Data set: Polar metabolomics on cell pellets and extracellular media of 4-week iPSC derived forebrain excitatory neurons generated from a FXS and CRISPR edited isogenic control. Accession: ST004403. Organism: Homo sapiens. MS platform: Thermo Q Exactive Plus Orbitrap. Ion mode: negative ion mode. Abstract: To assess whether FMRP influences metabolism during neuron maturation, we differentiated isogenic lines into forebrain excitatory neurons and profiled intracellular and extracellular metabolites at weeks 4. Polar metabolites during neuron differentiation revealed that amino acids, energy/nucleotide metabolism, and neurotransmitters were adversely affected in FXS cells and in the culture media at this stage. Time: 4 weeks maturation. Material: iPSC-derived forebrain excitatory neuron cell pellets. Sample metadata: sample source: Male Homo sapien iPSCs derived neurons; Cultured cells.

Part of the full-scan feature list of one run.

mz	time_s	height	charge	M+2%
145.051	337	1.0e6	-	-
76.969	337	7.9e5	-	-
122.035	337	5.2e5	-	-
94.979	338	5.3e6	-	-
89.023	338	1.7e6	-	-
654.197	341	7.0e5	1	7
106.040	342	4.7e6	-	-
91.029	342	8.7e5	-	-
136.051	342	5.1e5	-	-
131.035	342	4.8e5	-	-
203.082	344	1.2e7	1	-
148.043	344	2.7e6	1	5
497.173	344	2.3e6	1	8
98.023	344	4.8e5	-	-
89.023	345	1.6e6	-	-
411.057	345	1.7e6	1	8
146.045	351	5.1e6	1	-
109.040	351	1.3e6	-	-
166.053	351	7.5e5	-	-
116.034	351	6.0e5	1	-
137.035	351	5.4e5	1	-
83.024	352	1.1e6	-	-
416.098	357	3.9e6	1	-
94.979	362	5.1e6	-	-
131.035	364	4.8e5	-	-
151.025	367	8.0e5	1	-
116.073	375	5.8e5	-	-
94.979	378	6.4e6	-	-
115.058	380	1.1e6	-	-
81.044	380	7.1e5	-	-
116.070	383	5.6e7	1	-
83.024	383	7.7e5	-	-
166.053	384	9.5e5	-	-
251.101	384	5.4e5	1	-
76.969	387	1.2e6	-	-
154.946	387	6.8e5	-	-
132.056	388	1.3e6	-	-
131.035	388	7.6e5	-	-
91.029	388	6.9e5	-	-
114.050	388	6.4e5	-	-
130.040	388	5.2e5	-	-
172.957	390	1.9e6	-	-
94.979	391	8.1e6	-	-
76.969	391	1.3e6	-	-
311.169	391	4.9e5	-	-
317.099	393	5.5e5	1	1
237.124	394	8.9e5	1	-
114.055	395	1.7e8	1	-
115.058	395	9.3e6	1	-
220.101	395	1.1e6	-	-
169.097	395	5.1e5	-	-
135.029	397	5.6e5	-	-
180.066	400	1.5e7	1	-
186.086	400	1.1e6	-	-
354.032	400	1.0e6	1	-
383.123	400	1.6e6	1	-
170.996	401	1.5e6	-	-
202.048	401	9.6e5	-	-
93.033	402	5.6e5	-	-
94.979	414	5.7e6	-	-
107.035	415	1.1e6	1	-
101.023	415	5.9e5	-	-
106.040	425	2.3e6	1	-
270.946	425	7.8e5	1	93
109.040	425	7.0e5	-	-
80.915	427	2.1e6	-	-
107.035	427	9.0e5	-	-
197.807	427	5.9e5	-	-
111.008	427	5.7e5	-	-
195.810	427	4.9e5	-	-
226.996	427	8.0e6	1	35
215.032	428	1.5e6	1	33
173.008	428	1.2e6	1	-
142.998	428	1.0e6	1	-
99.007	428	8.7e5	-	-
226.012	428	5.7e5	1	36
208.985	428	5.2e5	-	-
78.918	430	1.8e6	-	-
167.020	430	1.0e6	-	-
260.998	430	5.2e5	1	96
208.934	431	4.3e6	-	-
94.924	431	1.3e6	-	-
162.842	431	5.5e5	-	-
191.056	431	4.8e5	-	-
135.029	433	2.6e6	-	-
92.927	433	2.3e6	-	-
210.931	433	1.7e6	-	-
138.874	433	6.9e5	-	-
136.876	433	6.6e5	-	-
164.839	433	5.2e5	-	-
286.912	433	1.9e6	-	-
312.909	433	1.1e6	1	-
330.919	433	8.9e5	-	-
245.043	434	2.1e6	1	2
98.966	434	2.0e6	-	-
284.049	434	1.3e6	-	-
363.023	434	7.8e5	1	4
80.964	434	7.3e5	-	-
285.046	436	4.9e6	1	-
276.932	436	5.7e5	-	-
